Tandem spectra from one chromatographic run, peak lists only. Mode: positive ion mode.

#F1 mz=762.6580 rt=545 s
```
184.0726 88
369.3495 9
437.3622 14
439.3728 11
517.4225 10
573.4844 10
601.5143 14
646.6498 18
672.6263 66
709.5539 32
709.6950 16
717.6029 9
732.6259 11
734.6257 100
739.5815 83
739.7606 40
745.6153 64
762.6528 46
```

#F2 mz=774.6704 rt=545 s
```
184.0724 36
437.3625 4
439.3798 3
464.3873 2
545.4547 2
646.6501 3
672.6263 14
709.5536 8
709.6100 3
709.6993 5
732.6173 2
734.5646 3
734.6285 24
739.5815 21
739.6345 3
739.7593 10
745.6206 10
762.5983 100
```

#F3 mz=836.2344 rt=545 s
```
184.0728 23
355.0695 4
356.0706 5
357.0690 9
358.0681 4
601.5118 3
646.6457 4
672.6240 16
709.5521 8
732.6281 4
734.5620 5
734.6231 22
739.5829 20
739.7617 13
745.6170 10
762.5978 100
774.6479 37
836.2346 85
```

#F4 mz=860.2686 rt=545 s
```
184.0727 13
355.0673 6
356.0698 6
357.0674 9
563.4678 6
573.4894 6
601.5134 6
672.6244 10
734.6284 19
739.5828 14
739.7671 10
745.6174 12
762.5952 80
774.6407 27
825.6992 7
836.2377 100
836.6302 46
860.2732 26
```

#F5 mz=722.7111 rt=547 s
```
59.0623 5
284.2948 2
317.2059 2
369.3506 2
425.3595 2
440.3780 4
441.3805 4
467.4067 2
468.4108 5
469.4146 9
616.6317 2
634.6441 34
646.6424 2
647.4526 41
652.6570 36
686.5520 17
686.6381 100
722.7109 12
```

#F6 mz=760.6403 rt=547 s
```
184.0730 60
369.3506 4
425.3605 4
461.3603 5
463.3771 16
465.3919 8
468.4141 4
469.4158 6
599.5007 8
634.6475 30
647.4567 34
652.6583 27
686.5511 18
686.6386 100
722.4929 5
722.6270 35
722.7054 26
743.6157 7
```

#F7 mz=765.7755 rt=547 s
```
102.1275 2
184.0727 28
461.3591 3
463.3744 9
465.3918 5
573.4845 2
599.4984 7
634.6471 8
647.4554 10
652.6573 9
686.5515 9
686.6375 24
722.6199 7
722.7076 7
743.6168 4
760.5826 100
760.6373 27
765.7816 3
```

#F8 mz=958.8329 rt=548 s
```
88.1126 4
575.5031 10
576.5076 4
577.5157 5
597.4871 12
599.5036 9
601.5182 22
621.4899 4
623.5034 6
647.5032 6
861.7310 4
870.6913 6
879.7416 100
893.7158 37
903.7382 66
914.7780 34
938.7657 69
958.8259 72
```

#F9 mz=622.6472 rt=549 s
```
149.0228 100
167.0315 18
189.0129 2
191.0691 5
209.0796 10
261.1440 2
268.2985 8
279.1568 16
282.3098 4
301.1368 9
354.3710 8
367.3340 8
390.0350 2
391.2834 44
413.2188 1
413.2649 74
604.6381 17
622.6512 60
```

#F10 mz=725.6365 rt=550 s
```
59.0620 8
369.3513 4
370.3533 4
411.3488 8
412.3481 5
439.3770 12
440.3816 9
467.4082 18
468.4107 15
495.4351 6
496.4433 6
524.4709 3
684.6086 22
685.5530 24
685.6104 35
689.5654 100
689.6360 4
725.6354 18
```

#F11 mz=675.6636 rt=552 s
```
360.3521 22
369.3513 5
640.6251 100
658.6362 2
671.5744 5
675.6628 13
```

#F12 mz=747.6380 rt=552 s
```
59.0626 13
343.2243 6
411.3447 7
412.3480 6
437.3625 4
438.3649 4
465.3906 3
493.4239 7
494.4279 8
521.4545 7
522.4585 7
549.4863 4
550.4901 4
680.6196 11
710.6274 17
711.5661 100
711.6264 33
747.6379 64
```

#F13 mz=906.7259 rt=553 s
```
184.0728 12
494.4303 1
522.4545 1
579.5336 1
595.4718 1
597.4877 1
599.5022 1
615.4990 1
680.6180 1
710.6234 2
711.5645 12
711.6264 4
747.6356 20
768.5886 10
768.6984 3
871.7292 1
889.6972 1
906.7271 100
```

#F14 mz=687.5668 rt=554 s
```
252.2686 1
264.2673 11
278.2852 4
282.2797 1
319.2253 3
360.3504 3
367.3351 2
369.3502 22
616.6340 1
628.6320 3
640.6266 100
646.6470 26
647.5696 2
652.6097 1
664.6481 38
685.3806 1
687.5666 55
```

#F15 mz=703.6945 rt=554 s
```
184.0719 5
264.2677 5
278.2811 2
301.2129 3
319.2229 6
360.3502 3
369.3510 12
628.6310 3
640.6240 88
646.6452 25
647.5504 1
647.5823 1
652.6131 3
664.4484 2
664.6459 32
687.5652 100
687.6389 7
703.6939 96
```

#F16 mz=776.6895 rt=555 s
```
88.1127 7
183.1737 2
263.2353 2
369.3509 2
437.3600 7
439.3772 54
463.3765 6
465.3916 6
491.4095 13
493.4215 3
519.4390 85
547.4709 14
575.5002 6
719.6129 2
723.6337 2
734.6402 8
736.6426 100
776.6859 20
```

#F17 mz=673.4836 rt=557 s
```
161.1327 3
203.1796 3
243.2103 3
279.2326 10
304.2344 3
358.3421 3
359.2921 3
360.3520 16
367.3360 4
369.3513 79
370.3534 18
371.2937 2
371.3589 11
383.3321 13
439.3572 3
638.6133 16
647.4571 7
647.5745 100
```

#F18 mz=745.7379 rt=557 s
```
88.1136 29
360.3493 3
363.3627 3
369.3508 11
370.3543 6
371.3575 3
638.6137 7
642.6362 4
643.6376 6
644.6402 35
647.5759 26
661.6660 11
673.5883 11
679.5562 2
679.6120 76
679.7025 3
741.5975 100
745.7416 15
```

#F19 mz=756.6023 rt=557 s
```
184.0738 4
337.2434 4
355.2493 12
369.3517 11
371.3594 3
373.2638 4
638.6151 7
644.6400 34
647.5729 21
661.6682 11
673.5780 8
679.6118 77
679.6880 3
696.5825 24
741.6006 100
745.5806 7
745.7405 28
756.6051 77
```

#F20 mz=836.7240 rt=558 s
```
355.2508 13
523.4733 10
537.4492 14
549.4882 13
563.4652 22
591.4996 15
644.6406 18
647.5715 16
661.6658 10
679.6113 41
696.5845 27
741.5953 68
745.7381 17
756.6030 100
777.6061 12
777.6713 43
819.7018 7
836.7299 90
```

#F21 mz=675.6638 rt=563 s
```
281.2834 1
360.3512 56
638.5782 3
640.6252 100
641.6882 3
641.9113 4
642.0683 3
642.1086 2
642.2787 10
642.4751 3
642.6651 3
642.8777 2
658.6376 6
675.6630 19
```

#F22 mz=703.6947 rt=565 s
```
184.0728 2
301.2123 2
319.2256 9
369.3506 11
640.6268 4
662.6812 1
663.4579 1
663.5615 1
680.6188 78
687.5673 100
703.6931 12
```

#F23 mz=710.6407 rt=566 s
```
184.0739 5
319.2272 5
367.3364 2
369.3514 27
370.3550 2
411.3462 2
437.3626 4
551.5025 2
640.6259 4
647.5811 2
663.5730 2
678.4434 2
680.6172 76
687.5665 100
692.6384 2
703.5701 18
703.6892 19
710.6355 36
```

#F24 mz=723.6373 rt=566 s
```
59.0630 24
319.2215 5
367.3385 3
369.3494 36
370.3561 4
371.3569 3
411.3462 4
437.3603 6
551.5005 7
640.6248 5
680.6175 71
687.5656 100
703.5281 4
703.5706 12
703.6900 22
710.5508 17
710.6335 49
723.6343 62
```

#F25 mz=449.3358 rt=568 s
```
59.0627 9
121.0285 2
149.0233 100
167.0336 11
191.0704 3
209.0802 4
219.0572 1
279.0917 2
279.1586 7
391.2846 17
```

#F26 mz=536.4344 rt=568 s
```
119.0867 5
131.0878 4
133.0997 3
135.1135 3
145.1017 3
149.0225 100
167.0331 13
181.0513 3
187.1512 4
191.0683 9
197.1310 3
209.0792 8
219.0570 6
279.1579 8
391.2820 27
449.3375 3
449.3641 3
536.4418 7
```

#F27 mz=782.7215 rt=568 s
```
88.1133 18
184.0729 44
279.1599 1
391.2851 4
523.4709 2
536.4376 4
551.4980 3
579.5332 15
599.4988 1
694.5353 3
694.6367 1
758.5681 100
782.7200 38
```

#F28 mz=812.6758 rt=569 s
```
184.0729 41
197.0805 6
467.4101 9
493.4205 2
523.4741 3
536.4368 2
551.5023 4
579.5365 9
623.4972 2
723.4845 2
758.5673 75
782.5672 54
782.6276 5
782.7212 43
784.5838 100
784.7324 10
795.6451 4
812.6667 94
```

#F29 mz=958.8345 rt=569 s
```
88.1140 6
493.4225 4
517.4215 4
523.4683 5
541.4181 4
551.4951 4
565.4780 9
599.5030 6
758.5677 15
782.5668 12
782.7169 8
784.5835 22
812.6097 17
812.6720 27
838.6854 100
929.7137 8
929.7898 69
958.8336 62
```

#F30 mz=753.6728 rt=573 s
```
59.0620 5
439.3788 3
451.3730 1
453.3903 1
465.3946 2
477.3917 2
491.4088 2
493.4221 2
521.4540 5
543.4311 2
549.4838 6
577.5170 3
738.6564 9
743.6132 100
750.5566 4
750.6696 37
753.6691 12
```

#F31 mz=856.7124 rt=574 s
```
184.0726 12
493.4216 3
515.4111 2
517.4232 5
519.4395 6
521.4525 3
541.4196 1
543.4382 1
597.4879 6
599.5060 2
761.5033 1
786.5961 9
793.6262 5
797.6683 5
802.7593 2
814.6888 58
819.6450 100
856.7123 68
```

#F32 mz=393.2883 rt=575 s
```
57.0703 9
58.0766 3
71.0884 4
121.0268 4
149.0229 41
150.0232 36
151.0265 25
157.1016 2
159.1176 2
161.1330 3
168.0347 12
383.1958 7
383.3328 100
```

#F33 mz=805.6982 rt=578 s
```
59.0626 17
184.0731 20
465.3952 15
467.4082 32
491.4072 28
493.4228 9
519.4391 16
521.4562 4
547.4703 14
549.4851 5
575.4998 25
577.5229 8
603.5358 6
725.4991 2
764.6725 85
784.5799 100
784.7433 2
805.6989 69
```

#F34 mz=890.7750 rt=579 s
```
545.4557 4
569.4514 3
571.4705 2
573.4885 5
575.5031 9
577.5187 10
591.4980 22
593.5133 2
603.5330 7
617.5143 15
840.7067 11
845.6623 28
848.6667 4
848.7524 2
867.7051 2
873.7482 10
884.7360 19
890.7722 100
```

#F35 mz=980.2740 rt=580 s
```
239.0950 1
281.0517 1
299.0620 4
355.0706 5
359.0282 2
415.0385 1
429.0893 8
503.1080 7
599.5032 4
601.5169 3
890.7164 1
890.7757 2
893.7186 2
895.7343 6
910.7489 7
963.2488 1
963.7280 10
980.2754 100
```

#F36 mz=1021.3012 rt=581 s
```
59.0624 4
577.5116 1
593.5109 1
595.4684 11
597.4855 22
599.5008 2
601.5196 1
603.5316 4
604.5378 6
619.5222 1
643.4660 1
857.7026 2
875.7107 10
886.7900 4
892.7350 50
921.7250 100
1021.3008 32
```

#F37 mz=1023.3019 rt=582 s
```
59.0626 7
577.5203 2
595.4711 8
597.4844 16
603.5320 3
604.5374 4
619.5206 2
875.7136 9
886.7839 3
892.7327 49
921.7153 100
921.8294 3
1021.2997 50
1021.7145 1
1021.7775 5
1023.2988 77
```

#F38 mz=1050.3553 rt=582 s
```
88.1133 4
595.4745 4
597.4857 7
604.5353 2
875.7072 3
892.7365 30
921.6957 29
921.7466 28
921.8333 3
1021.2986 30
1021.7180 2
1021.7737 4
1023.3010 100
1023.6183 2
1023.7432 3
1023.7999 4
1023.8644 3
1050.3518 16
```

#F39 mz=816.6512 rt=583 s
```
184.0731 2
261.2207 3
263.2365 3
337.2722 2
369.3514 2
517.4242 17
519.4387 100
521.4557 27
543.4399 4
545.4559 14
547.4707 3
571.4708 8
573.4863 9
599.5015 82
601.5167 6
781.6669 4
799.6788 39
814.0828 3
```

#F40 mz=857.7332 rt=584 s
```
59.0629 10
184.0728 5
821.6603 64
831.5639 1
831.6387 2
831.7134 32
857.7295 100
```

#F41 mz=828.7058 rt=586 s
```
444.3721 5
451.3761 4
453.3936 20
467.4083 6
479.4084 22
481.4240 5
493.4212 10
495.4382 8
507.4386 12
509.4543 5
535.4691 11
536.4363 18
551.5024 6
563.5007 11
577.5143 6
752.6730 100
810.7714 14
828.6998 68
```

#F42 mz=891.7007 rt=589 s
```
184.0725 8
523.4700 4
551.5020 9
577.5167 3
578.5223 4
592.4995 3
618.5124 4
778.6901 5
782.5671 7
782.7073 2
809.5861 6
809.6605 28
809.7311 3
810.5969 67
810.6588 25
810.7496 70
874.7487 4
891.7017 100
```

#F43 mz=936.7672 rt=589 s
```
551.5013 2
578.5216 4
592.5004 3
617.5134 2
618.5164 3
623.4987 3
625.5176 16
782.5668 2
809.6577 9
810.5975 21
810.6587 10
810.7512 22
874.7479 3
891.7011 100
891.7774 15
891.8793 9
919.7316 6
936.7690 61
```

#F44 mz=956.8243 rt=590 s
```
88.1129 3
578.5170 3
615.4908 3
623.4991 4
625.5162 28
627.5239 3
809.6582 8
810.5994 17
810.6588 8
810.7467 14
874.6992 5
891.6971 75
891.7748 13
891.8839 6
919.7356 12
936.7676 100
936.8610 3
956.8170 48
```

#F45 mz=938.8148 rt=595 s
```
88.1135 14
549.4822 1
577.5162 2
601.5190 2
603.5272 1
606.5513 1
625.5150 3
627.5310 5
629.5413 1
899.7015 46
909.7584 10
921.7478 2
923.7078 100
923.7772 30
935.6672 1
935.7779 75
938.8063 72
```

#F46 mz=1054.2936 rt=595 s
```
239.0944 2
281.0501 1
295.1020 1
299.0613 3
355.0701 8
359.0281 1
415.0357 1
429.0878 5
503.1058 4
577.1226 1
627.5303 1
899.7066 5
909.7629 1
923.7059 13
935.7778 8
938.8034 10
1037.2642 2
1054.2916 100
```

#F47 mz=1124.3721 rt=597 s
```
88.1130 5
521.4523 2
545.4576 1
569.4536 1
575.4973 3
653.5527 2
825.6906 3
842.7190 23
938.8033 1
938.8315 2
947.7413 1
964.6458 3
964.6890 1
964.7246 2
964.8267 69
973.7192 100
973.7931 53
1124.3729 24
```

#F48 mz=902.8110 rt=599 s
```
102.1286 17
263.2363 2
337.2738 2
549.4803 2
550.4875 2
551.4915 2
571.4702 8
573.4854 100
575.5014 21
577.5060 2
597.4829 14
599.5005 59
601.5167 4
835.7120 4
853.7219 24
870.7489 88
885.6931 2
902.8080 52
```

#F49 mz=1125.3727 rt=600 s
```
203.1792 1
269.2274 1
287.2378 1
337.2733 3
339.2896 2
597.4865 2
599.5013 14
623.4983 28
625.5169 8
645.4839 2
647.5020 8
649.5183 2
927.7401 8
944.7659 100
1125.3688 2
```

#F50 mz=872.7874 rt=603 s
```
509.4552 8
547.4696 7
561.4843 6
572.4741 11
573.4836 36
574.4897 80
575.4937 100
576.5050 49
577.5087 50
597.4865 9
598.4894 39
599.4944 58
600.5054 35
601.5092 45
603.5240 6
806.7194 32
837.7202 10
855.7313 98
```

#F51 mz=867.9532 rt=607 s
```
88.1127 5
523.4715 3
533.4506 5
535.4697 15
537.4835 6
547.4704 5
551.5013 10
559.4682 9
561.4830 9
573.4832 14
575.5033 8
579.5308 7
587.4943 5
815.7112 5
832.7333 86
838.6264 6
838.6951 40
838.7793 100
```

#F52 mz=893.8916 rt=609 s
```
88.1128 3
521.4538 1
549.4864 1
577.5140 4
794.7183 1
864.7083 10
864.7947 20
878.7225 100
878.8091 14
```

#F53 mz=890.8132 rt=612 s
```
88.1136 23
563.5007 2
575.4995 5
577.5165 12
579.5319 6
585.4850 6
587.4992 22
589.5156 11
597.4871 6
599.5014 11
601.5151 3
603.5316 7
861.7538 3
866.8253 4
867.7387 11
873.7458 3
884.7668 84
890.8074 100
```

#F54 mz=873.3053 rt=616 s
```
261.2209 4
263.2366 6
313.2735 3
573.4855 38
574.4894 26
575.4990 100
576.5027 68
577.5161 24
578.5196 17
599.4998 90
600.5036 61
601.5161 21
602.5193 17
837.7261 3
838.7309 6
855.7402 24
856.7421 51
870.9691 4
```

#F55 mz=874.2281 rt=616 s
```
263.2375 3
313.2737 2
573.4866 11
574.4904 23
575.5006 61
576.5037 100
577.5109 24
578.5203 14
579.5237 3
599.5019 33
600.5048 79
601.5116 19
602.5204 13
603.5258 3
838.7330 3
856.7444 30
857.7482 10
870.9658 1
```

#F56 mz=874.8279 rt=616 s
```
263.2359 3
264.2401 2
573.4849 8
574.4893 27
575.4969 60
576.5029 100
577.5065 86
578.5198 18
579.5231 17
599.5011 20
600.5042 71
601.5076 73
602.5204 14
603.5229 16
839.7357 7
856.7428 3
857.7456 67
871.9689 4
```

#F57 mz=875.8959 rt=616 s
```
573.4819 4
574.4882 14
575.4965 39
576.5040 79
577.5085 100
578.5132 55
579.5227 15
580.5265 7
599.5005 8
600.5048 38
601.5089 70
602.5135 45
603.5232 12
604.5266 7
840.7374 4
857.7454 10
858.7510 42
872.9628 4
```

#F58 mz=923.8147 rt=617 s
```
313.2609 14
339.2891 13
575.5015 82
576.5059 74
577.5170 58
578.5203 53
601.5173 100
602.5208 99
603.5328 35
604.5359 35
623.5013 46
624.5052 51
625.5168 51
626.5208 54
649.5159 43
650.5206 50
905.7546 24
906.7598 100
```

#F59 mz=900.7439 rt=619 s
```
575.4998 5
576.5062 8
577.5105 9
578.5200 4
599.5020 23
600.5065 66
601.5118 100
602.5215 83
603.5253 98
604.5378 20
605.5402 21
626.5206 8
627.5254 11
834.7517 4
855.7374 10
865.7530 8
883.7644 85
897.8995 6
```

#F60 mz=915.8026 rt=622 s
```
59.0624 4
610.8697 4
611.8747 17
612.8814 16
613.8871 5
860.7634 2
880.7379 100
880.8262 9
898.7657 1
898.8484 1
915.8063 65
```

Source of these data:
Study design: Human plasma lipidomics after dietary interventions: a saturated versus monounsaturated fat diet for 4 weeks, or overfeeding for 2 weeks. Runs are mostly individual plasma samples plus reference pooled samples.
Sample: run type: pooled QC
Project: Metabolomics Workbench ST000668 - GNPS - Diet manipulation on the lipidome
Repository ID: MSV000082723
